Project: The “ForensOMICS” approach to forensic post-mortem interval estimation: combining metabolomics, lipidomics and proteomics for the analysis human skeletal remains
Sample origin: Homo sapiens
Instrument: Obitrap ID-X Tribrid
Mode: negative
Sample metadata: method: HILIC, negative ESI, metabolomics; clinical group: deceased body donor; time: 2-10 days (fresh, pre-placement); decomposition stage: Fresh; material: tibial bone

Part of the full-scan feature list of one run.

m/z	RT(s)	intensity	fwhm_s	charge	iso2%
824.143	163	3.3e4	7	-	-
667.476	163	1.3e5	6	1	17
731.155	163	8.8e4	6	1	54
582.878	163	6.3e4	9	-	-
464.312	163	6.3e4	7	-	-
772.374	163	3.8e4	8	-	-
594.852	163	3.2e4	8	-	-
504.863	163	3.0e4	8	-	-
412.121	164	4.7e4	11	1	-
399.273	164	4.4e4	8	1	-
773.375	164	3.6e4	8	-	-
510.879	164	3.3e4	12	-	-
588.835	165	3.4e4	12	-	-
530.369	165	7.9e4	45	1	-
403.322	167	1.1e5	4	1	-
898.268	167	3.1e4	3	-	-
626.318	168	7.4e4	5	1	34
694.305	168	7.3e4	5	1	-
561.377	168	7.0e4	6	1	-
585.350	168	5.8e4	5	-	-
988.984	168	5.0e4	4	-	-
797.575	168	4.5e4	8	-	-
705.455	168	3.9e4	19	-	-
777.623	168	3.7e4	3	-	-
762.292	168	3.6e4	7	-	-
1067.013	168	3.5e4	9	-	-
653.336	168	3.5e4	3	-	-
779.282	168	3.1e4	7	-	-
652.322	168	3.0e4	5	-	-
558.331	168	1.2e5	6	-	-
620.323	168	1.1e5	7	1	-
600.374	168	1.1e5	12	-	-
698.317	168	1.0e5	6	1	-
639.445	168	1.0e5	7	1	-
402.284	168	9.9e4	5	-	-
567.388	168	9.9e4	5	-	-
688.311	168	9.3e4	7	1	-
710.291	168	8.4e4	6	1	-
663.537	168	7.7e4	5	1	-
392.255	168	6.4e4	6	-	-
875.527	168	6.1e4	4	1	-
521.081	168	6.1e4	6	1	-
688.390	168	5.8e4	13	-	-
993.590	168	5.7e4	4	1	-
846.265	168	5.0e4	8	-	-
467.336	168	3.5e4	5	-	-
873.512	168	3.4e4	5	-	-
625.260	168	3.4e4	14	-	-
730.436	169	1.5e5	13	-	-
693.492	169	1.1e5	7	1	-
475.341	169	9.2e4	5	1	-
766.304	169	8.4e4	5	1	-
536.197	169	8.0e4	13	-	-
908.295	169	7.9e4	7	1	-
823.590	169	6.5e4	7	1	-
1111.002	169	6.0e4	4	-	-
806.623	169	5.6e4	10	1	-
1159.708	169	5.0e4	6	1	-
659.545	169	4.7e4	4	1	-
976.283	169	4.7e4	7	1	-
551.044	169	3.3e4	9	-	-
383.290	169	3.0e4	7	-	-
473.305	169	3.0e4	20	-	-
366.086	169	3.0e4	25	-	-
599.327	169	3.0e4	12	-	-
511.471	169	1.4e5	4	-	-
450.297	169	8.8e4	6	-	-
683.421	169	7.5e4	12	1	33
439.352	169	6.8e4	12	1	-
586.357	169	5.2e4	5	-	-
914.254	169	4.4e4	5	-	-
902.278	169	3.9e4	5	-	-
741.474	169	3.7e4	8	-	-
560.328	169	3.6e4	5	-	-
564.549	169	3.5e4	7	-	-
649.443	169	3.1e4	5	-	-
982.240	169	2.9e4	7	-	-
659.471	170	1.6e5	5	1	-
641.374	170	1.4e5	12	1	21
707.471	170	1.3e5	9	1	-
665.461	170	1.3e5	6	1	-
725.481	170	1.1e5	15	-	-
527.288	170	1.0e5	10	1	-
564.264	170	1.0e5	5	-	-
601.393	170	1.0e5	7	1	-
701.592	170	9.3e4	4	1	-
440.283	170	8.7e4	6	-	-
691.477	170	8.4e4	5	1	-
463.377	170	8.4e4	6	-	-
469.127	170	8.0e4	11	1	-
834.291	170	7.6e4	7	-	-
825.570	170	7.2e4	6	1	-
778.278	170	6.8e4	7	-	-
422.111	170	6.6e4	11	-	-
723.465	170	6.3e4	12	-	-
613.393	170	6.0e4	4	1	-
681.453	170	6.0e4	9	-	-
821.575	170	5.9e4	9	1	-
599.378	170	5.8e4	5	-	-
409.330	170	5.3e4	5	-	-
732.437	170	5.2e4	6	-	-
697.447	170	5.0e4	11	-	-
482.357	170	4.5e4	6	1	-
851.585	170	4.5e4	8	-	-
559.335	170	4.5e4	3	-	-
440.336	170	4.2e4	4	-	-
495.313	170	4.2e4	5	-	-
463.325	170	4.1e4	15	-	-
612.388	170	3.9e4	10	-	-
687.427	170	3.8e4	8	-	-
644.380	170	3.8e4	9	-	-
571.342	170	3.6e4	11	-	-
859.533	170	3.6e4	4	-	-
579.410	170	3.5e4	5	-	-
751.497	170	3.5e4	8	-	-
1092.991	170	3.4e4	5	-	-
795.560	170	3.4e4	7	-	-
377.248	170	3.3e4	6	-	-
713.473	170	3.2e4	11	-	-
1035.693	170	3.2e4	18	-	-
822.615	170	3.2e4	6	-	-
783.485	170	3.1e4	10	-	-
391.250	170	3.1e4	5	-	-
584.215	170	3.0e4	6	-	-
379.278	170	1.4e5	13	-	-
405.302	170	1.2e5	11	1	-
853.600	170	1.1e5	8	1	18
483.326	170	9.1e4	9	-	-
477.323	170	8.9e4	5	-	-
827.585	170	8.0e4	7	1	-
805.621	170	7.8e4	13	-	-
813.595	170	7.5e4	5	-	-
763.573	170	7.1e4	12	1	-
591.461	170	7.0e4	7	1	-
482.332	170	6.8e4	10	-	-
441.279	170	5.8e4	10	-	-
513.377	170	5.7e4	9	-	-
494.150	170	5.7e4	14	-	-
353.162	170	5.5e4	5	-	-
572.342	170	5.4e4	11	-	-
584.391	170	5.4e4	7	-	-
377.243	170	5.1e4	11	-	-
377.294	170	4.8e4	7	-	-
374.130	170	4.7e4	5	-	-
583.213	170	4.6e4	11	-	-
503.372	170	4.1e4	5	-	-
470.358	170	3.9e4	4	-	-
618.383	170	3.8e4	11	-	-
423.144	170	3.7e4	5	-	-
689.391	170	3.6e4	12	-	-
499.362	170	3.5e4	8	-	-
546.310	170	3.5e4	9	-	-
657.455	170	3.4e4	8	-	-
1037.708	170	3.3e4	12	-	-
557.367	170	3.0e4	8	-	-
540.365	171	5.0e4	7	-	-
833.575	171	4.8e4	11	1	-
471.379	171	4.8e4	7	-	-
662.363	171	3.6e4	6	-	-
610.265	171	3.6e4	4	-	-
1103.014	171	3.1e4	2	-	-
616.282	172	1.4e5	5	-	-
1003.669	172	7.7e4	5	1	-
775.181	172	5.1e4	7	1	73
519.388	172	4.0e4	9	-	-
753.510	172	3.4e4	7	-	-
591.388	172	3.3e4	8	-	-
737.517	172	3.2e4	5	-	-
693.535	172	3.2e4	4	-	-
1053.701	172	3.1e4	13	1	-
451.308	172	1.3e5	14	-	-
439.282	172	1.2e5	8	-	-
580.529	172	1.2e5	4	1	-
684.269	172	9.9e4	5	1	-
545.313	172	9.9e4	10	-	-
537.320	172	8.5e4	8	1	-
675.460	172	8.1e4	8	-	-
580.384	172	7.2e4	6	-	-
752.257	172	6.5e4	5	-	-
686.427	172	6.2e4	11	-	-
879.578	172	6.2e4	5	-	-
373.044	172	6.1e4	8	-	-
512.176	172	6.0e4	11	1	-
676.463	172	5.9e4	8	1	-
411.268	172	5.7e4	9	-	-
377.299	172	5.5e4	13	-	-
905.594	172	4.5e4	8	-	-
698.449	172	4.2e4	12	-	-
400.146	172	4.1e4	4	-	-
684.473	172	4.1e4	14	-	-
735.503	172	4.0e4	8	1	-
375.256	172	3.9e4	11	-	-
484.328	172	3.9e4	9	-	-
396.257	172	3.8e4	9	-	-
865.599	172	3.8e4	11	-	-
747.528	172	3.6e4	7	-	-
895.649	172	3.6e4	9	-	-
616.521	172	3.5e4	5	-	-
767.491	172	3.4e4	11	-	-
1051.686	172	3.0e4	18	1	-
409.289	172	3.0e4	10	-	-
685.560	173	1.2e5	5	1	-
683.153	173	4.4e4	7	-	-
453.319	173	3.2e4	4	-	-
702.479	173	1.5e5	8	1	-
701.477	173	1.4e5	12	-	-
691.534	173	1.3e5	8	1	-
627.409	173	1.0e5	10	1	-
923.502	173	9.3e4	6	1	-
506.323	173	6.6e4	6	1	-
379.177	173	6.3e4	6	-	-
743.491	173	5.5e4	9	-	-
716.456	173	4.6e4	11	-	-
641.516	173	4.2e4	4	-	-
705.491	173	4.0e4	11	-	-
449.160	173	3.4e4	5	-	-
534.282	173	3.4e4	8	-	-
449.271	173	3.1e4	10	-	-
722.448	173	3.1e4	12	-	-
590.279	174	1.1e5	4	1	-
744.489	174	1.0e5	9	1	-
717.468	174	9.4e4	8	1	57
699.463	174	9.1e4	12	1	-
731.439	174	8.5e4	16	-	-
570.338	174	7.8e4	11	-	-
772.483	174	7.4e4	13	1	38
585.484	174	6.8e4	3	-	-
397.087	174	6.2e4	9	-	-
780.562	174	5.8e4	7	-	-
615.166	174	5.7e4	5	-	-
547.179	174	5.5e4	6	-	-
452.311	174	5.4e4	11	-	-
438.287	174	4.7e4	12	-	-
655.568	174	4.4e4	4	-	-
417.222	174	4.3e4	3	-	-
852.590	174	4.1e4	12	-	-
411.205	174	3.9e4	6	-	-
431.190	174	3.7e4	4	-	-
687.494	174	3.7e4	7	-	-
561.301	174	3.6e4	6	-	-
1104.969	174	3.6e4	4	-	-
673.446	174	3.6e4	12	-	-
581.387	174	3.6e4	6	-	-
617.381	174	3.5e4	10	-	-
894.644	174	3.2e4	8	-	-
689.436	174	3.2e4	5	-	-
559.383	174	3.2e4	10	-	-
1038.711	174	3.2e4	8	-	-
721.449	174	3.0e4	9	-	-
608.319	174	2.9e4	3	-	-
467.301	175	8.5e4	6	-	-
724.464	175	5.6e4	12	-	-
585.398	175	4.9e4	12	-	-
713.439	175	3.5e4	6	-	-
521.325	175	3.2e4	8	-	-
586.325	175	2.9e4	8	-	-
387.285	175	5.0e4	4	-	-
715.452	175	4.3e4	8	-	-
644.400	175	3.5e4	6	-	-
649.371	175	3.5e4	14	-	-
760.482	175	2.9e4	4	-	-
509.328	176	1.5e5	5	1	-
496.339	176	1.1e5	6	1	-
836.594	176	7.3e4	10	-	-
742.473	176	6.1e4	11	-	-
567.086	176	6.0e4	5	1	24
740.458	176	4.0e4	8	-	-
495.365	176	3.8e4	6	-	-
541.371	176	3.3e4	13	-	-
739.533	176	3.2e4	13	-	-
1021.713	176	3.0e4	9	-	-
729.500	176	8.9e4	8	1	-
477.357	176	4.4e4	5	-	-
611.413	176	3.3e4	5	-	-
674.448	176	3.0e4	8	-	-
835.166	176	3.0e4	7	1	97
369.157	177	1.2e5	110	-	-
825.479	177	1.0e5	5	1	-
479.318	177	6.6e4	4	-	-
594.852	177	5.2e4	146	-	-
605.403	177	4.7e4	6	-	-
880.584	177	4.5e4	12	1	-
841.472	177	3.3e4	5	-	-
881.171	177	3.2e4	8	1	-
387.201	178	5.2e4	4	-	-
522.354	178	4.1e4	6	1	-
779.489	178	4.1e4	8	-	-
387.095	178	4.0e4	5	-	-
773.376	178	3.8e4	26	-	-
403.262	179	3.5e4	5	-	-
823.463	179	3.2e4	9	1	-
645.128	180	1.1e5	6	1	84
672.147	180	8.1e4	5	1	39
774.375	180	3.1e4	7	-	-
552.365	181	1.3e5	7	1	-
517.298	182	5.1e4	20	-	-
467.336	182	3.6e4	6	-	-
656.823	182	4.1e4	24	-	-
527.393	183	1.4e5	7	1	7
583.380	184	3.7e4	7	-	-
375.273	184	3.7e4	4	-	-
697.408	184	3.3e4	25	-	-
582.375	184	5.5e4	7	-	-
847.590	185	3.8e4	16	-	-
369.172	185	3.3e4	3	-	-
391.260	185	6.4e4	11	-	-
929.574	185	3.7e4	7	1	-
834.546	185	3.3e4	8	-	-
532.300	186	8.7e4	7	1	-
600.287	186	4.5e4	7	-	-
791.564	186	4.5e4	12	1	-
668.274	186	3.1e4	6	-	-
576.861	186	3.1e4	23	-	-
622.367	187	4.4e4	6	1	-
530.368	188	7.2e4	28	-	-
805.173	188	7.0e4	5	1	47
967.566	188	4.8e4	5	1	43
718.853	188	3.6e4	21	-	-
724.809	188	3.6e4	16	-	-
580.396	188	4.2e4	6	1	-
401.289	189	8.2e4	7	-	-
881.170	189	8.0e4	5	-	-
493.334	189	7.7e4	5	1	-
369.299	189	7.4e4	5	1	-
882.171	189	7.3e4	4	1	37
655.419	189	5.9e4	5	1	-
977.595	189	5.4e4	5	1	-
628.416	189	5.0e4	5	1	-
873.605	189	4.4e4	17	1	-
560.346	189	4.3e4	21	-	-
817.580	189	4.0e4	12	-	-
466.328	191	1.1e5	6	-	-
445.258	191	1.0e5	22	-	-
669.492	191	4.1e4	6	1	-
459.345	191	3.2e4	11	1	-
731.329	191	3.0e4	15	1	-
385.294	191	6.0e4	6	1	-
537.320	192	9.3e4	7	-	-
559.344	192	9.2e4	22	-	-
412.121	192	6.4e4	22	-	-
535.384	192	3.4e4	20	-	-
789.548	192	3.0e4	17	-	-
605.334	193	3.1e4	24	-	-
684.338	194	3.1e4	28	-	-
582.878	194	7.5e4	25	1	-
538.320	195	4.0e4	9	-	-
578.866	195	3.3e4	11	-	-
635.302	195	3.0e4	7	-	-
521.325	196	8.9e4	6	1	-
521.383	196	7.9e4	6	1	-
477.357	196	6.1e4	10	-	-
442.352	196	4.5e4	4	-	-
508.874	196	3.5e4	25	-	-
515.330	196	4.4e4	5	-	-
540.352	197	8.3e4	10	1	-
531.370	197	3.3e4	24	-	-
593.476	198	5.0e4	12	1	-
513.333	198	1.1e5	10	1	-
650.866	198	5.8e4	16	-	-
440.887	199	3.2e4	20	-	-
730.327	199	4.2e4	26	-	-
607.326	199	3.2e4	13	-	-
772.374	200	6.7e4	25	-	-
637.339	200	4.6e4	6	-	-
850.200	200	3.3e4	3	1	-
827.495	200	8.3e4	3	1	-
801.479	200	4.4e4	3	1	-
849.198	200	3.6e4	5	-	-
843.489	200	2.9e4	4	-	-
431.191	202	6.9e4	6	-	-
700.463	202	5.4e4	6	-	-
549.195	202	4.4e4	8	-	-
751.494	202	4.2e4	6	-	-
755.490	202	4.2e4	10	-	-
591.354	202	4.0e4	8	-	-
730.573	202	3.9e4	7	-	-
510.345	202	3.8e4	9	-	-
707.506	202	3.6e4	10	-	-
390.901	202	3.5e4	9	-	-
695.468	202	3.4e4	5	-	-
1033.621	202	3.1e4	3	-	-
452.311	202	3.1e4	14	-	-
1038.709	202	3.0e4	10	1	-
509.349	203	9.9e4	9	-	-
720.487	203	9.6e4	6	-	-
731.439	203	9.3e4	12	1	-
596.391	203	8.4e4	6	1	-
592.295	203	8.2e4	5	1	-
536.197	203	7.6e4	13	-	-
724.462	203	6.4e4	10	-	-
452.860	203	6.3e4	18	-	-
606.322	203	6.2e4	8	-	-
520.848	203	5.5e4	140	-	-
438.287	203	5.0e4	9	-	-
693.467	203	3.7e4	5	-	-
520.384	203	3.2e4	9	-	-
409.289	203	3.1e4	6	-	-
413.265	203	3.1e4	3	-	-
722.486	203	3.0e4	6	-	-
807.595	203	2.9e4	15	-	-
